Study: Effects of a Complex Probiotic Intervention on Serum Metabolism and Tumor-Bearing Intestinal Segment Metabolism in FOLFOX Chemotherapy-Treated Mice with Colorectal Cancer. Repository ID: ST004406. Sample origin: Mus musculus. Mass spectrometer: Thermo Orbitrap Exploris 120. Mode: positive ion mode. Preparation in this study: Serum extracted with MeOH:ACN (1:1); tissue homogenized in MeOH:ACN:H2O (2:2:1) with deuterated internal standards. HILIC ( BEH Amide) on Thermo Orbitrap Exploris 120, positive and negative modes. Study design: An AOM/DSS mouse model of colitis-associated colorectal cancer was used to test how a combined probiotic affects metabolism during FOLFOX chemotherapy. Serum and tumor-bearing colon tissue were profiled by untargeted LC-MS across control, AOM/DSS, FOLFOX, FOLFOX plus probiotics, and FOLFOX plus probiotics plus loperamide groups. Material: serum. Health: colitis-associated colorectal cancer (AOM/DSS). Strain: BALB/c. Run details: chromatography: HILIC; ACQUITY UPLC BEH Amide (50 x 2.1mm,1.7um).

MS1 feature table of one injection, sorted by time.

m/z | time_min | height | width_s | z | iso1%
88.087 | 2.36 | 7.6e4 | 4 | - | -
197.128 | 2.36 | 6.6e4 | 8 | - | -
130.098 | 2.37 | 1.7e6 | 3 | 1 | 6
448.210 | 2.37 | 6.5e5 | 3 | - | -
112.087 | 2.37 | 3.2e5 | 10 | - | -
234.070 | 2.37 | 1.9e5 | 3 | - | -
260.053 | 2.37 | 1.7e5 | 7 | - | -
112.062 | 2.37 | 1.3e5 | 31 | - | -
174.112 | 2.37 | 8.9e4 | 3 | - | -
139.098 | 2.37 | 8.4e4 | 5 | - | -
360.145 | 2.37 | 6.1e4 | 9 | - | -
156.102 | 2.37 | 5.4e4 | 4 | - | -
434.200 | 2.39 | 3.3e5 | 4 | 1 | 28
99.092 | 2.39 | 2.9e5 | 14 | - | -
244.079 | 2.39 | 2.8e5 | 9 | - | -
248.103 | 2.39 | 2.1e5 | 9 | - | -
263.139 | 2.39 | 1.3e5 | 3 | - | -
664.346 | 2.39 | 1.1e5 | 5 | - | -
280.154 | 2.40 | 1.7e6 | 3 | - | -
144.113 | 2.40 | 2.3e5 | 15 | - | -
332.243 | 2.40 | 1.8e5 | 2 | - | -
158.154 | 2.40 | 1.5e5 | 20 | - | -
366.227 | 2.40 | 1.4e5 | 3 | - | -
139.915 | 2.40 | 9.5e4 | 27 | - | -
154.062 | 2.40 | 7.6e4 | 4 | - | -
176.147 | 2.41 | 2.4e5 | 4 | - | -
245.099 | 2.41 | 1.6e5 | 4 | - | -
640.345 | 2.41 | 1.3e5 | 5 | - | -
204.087 | 2.41 | 1.2e5 | 7 | - | -
155.129 | 2.41 | 7.8e4 | 28 | - | -
118.065 | 2.41 | 6.6e4 | 4 | - | -
192.113 | 2.42 | 2.8e6 | 5 | 1 | 11
172.063 | 2.42 | 1.7e6 | 5 | - | -
83.060 | 2.42 | 7.6e5 | 35 | - | -
191.095 | 2.42 | 6.4e5 | 4 | - | -
155.060 | 2.42 | 4.1e5 | 5 | - | -
330.227 | 2.42 | 2.9e5 | 3 | - | -
174.068 | 2.42 | 2.4e5 | 4 | - | -
326.146 | 2.42 | 2.2e5 | 4 | - | -
146.060 | 2.42 | 1.9e5 | 5 | - | -
388.216 | 2.42 | 1.8e5 | 3 | - | -
156.068 | 2.42 | 1.3e5 | 5 | - | -
104.992 | 2.42 | 1.2e5 | 19 | - | -
171.055 | 2.42 | 1.0e5 | 5 | - | -
162.112 | 2.42 | 6.4e4 | 4 | - | -
212.079 | 2.42 | 5.6e4 | 3 | - | -
111.050 | 2.42 | 5.1e4 | 22 | - | -
374.254 | 2.43 | 1.4e6 | 3 | 1 | 20
345.135 | 2.43 | 4.6e5 | 5 | 1 | 20
263.175 | 2.43 | 1.8e5 | 9 | - | -
259.069 | 2.43 | 1.4e5 | 11 | - | -
100.112 | 2.43 | 1.4e5 | 33 | - | -
364.854 | 2.43 | 1.3e5 | 2 | - | -
187.097 | 2.43 | 7.0e4 | 8 | - | -
85.029 | 2.43 | 5.4e4 | 4 | - | -
319.165 | 2.45 | 1.2e6 | 3 | - | -
146.118 | 2.45 | 5.0e5 | 4 | - | -
279.159 | 2.45 | 3.7e5 | 76 | - | -
184.073 | 2.45 | 2.9e5 | 10 | - | -
263.103 | 2.45 | 2.5e5 | 4 | - | -
238.093 | 2.45 | 1.9e5 | 4 | - | -
151.087 | 2.45 | 1.8e5 | 16 | - | -
362.161 | 2.45 | 1.8e5 | 8 | - | -
160.097 | 2.45 | 1.2e5 | 4 | - | -
288.253 | 2.45 | 1.2e5 | 4 | - | -
94.065 | 2.45 | 1.2e5 | 4 | - | -
344.151 | 2.45 | 8.9e4 | 9 | - | -
200.081 | 2.45 | 7.1e4 | 3 | - | -
276.049 | 2.45 | 6.8e4 | 4 | - | -
227.162 | 2.45 | 5.9e4 | 40 | - | -
260.075 | 2.45 | 5.6e4 | 4 | - | -
603.293 | 2.46 | 1.8e6 | 3 | 1 | 30
638.330 | 2.46 | 1.5e6 | 3 | - | -
643.286 | 2.46 | 9.6e5 | 3 | - | -
185.092 | 2.46 | 1.3e5 | 4 | - | -
184.108 | 2.46 | 1.2e5 | 28 | - | -
386.200 | 2.46 | 1.1e5 | 3 | - | -
363.290 | 2.46 | 1.1e5 | 3 | - | -
217.108 | 2.46 | 8.9e4 | 12 | - | -
477.275 | 2.46 | 8.3e4 | 3 | - | -
200.139 | 2.46 | 7.3e4 | 4 | - | -
133.043 | 2.46 | 5.8e4 | 9 | - | -
118.123 | 2.46 | 5.7e4 | 5 | - | -
304.212 | 2.47 | 1.1e6 | 3 | - | -
266.139 | 2.47 | 7.6e5 | 3 | - | -
301.212 | 2.47 | 5.3e5 | 2 | - | -
166.086 | 2.47 | 3.3e5 | 4 | - | -
90.091 | 2.47 | 3.2e5 | 33 | - | -
204.123 | 2.47 | 2.9e5 | 3 | - | -
187.048 | 2.47 | 1.7e5 | 18 | - | -
364.177 | 2.47 | 8.5e4 | 4 | - | -
169.037 | 2.47 | 7.2e4 | 28 | - | -
126.103 | 2.47 | 5.2e4 | 24 | - | -
372.238 | 2.48 | 3.6e5 | 4 | - | -
152.079 | 2.48 | 3.0e5 | 10 | - | -
144.102 | 2.48 | 2.0e5 | 6 | - | -
170.129 | 2.48 | 1.5e5 | 10 | - | -
115.087 | 2.48 | 8.3e4 | 31 | - | -
203.093 | 2.48 | 7.6e4 | 23 | - | -
203.022 | 2.48 | 7.3e4 | 14 | - | -
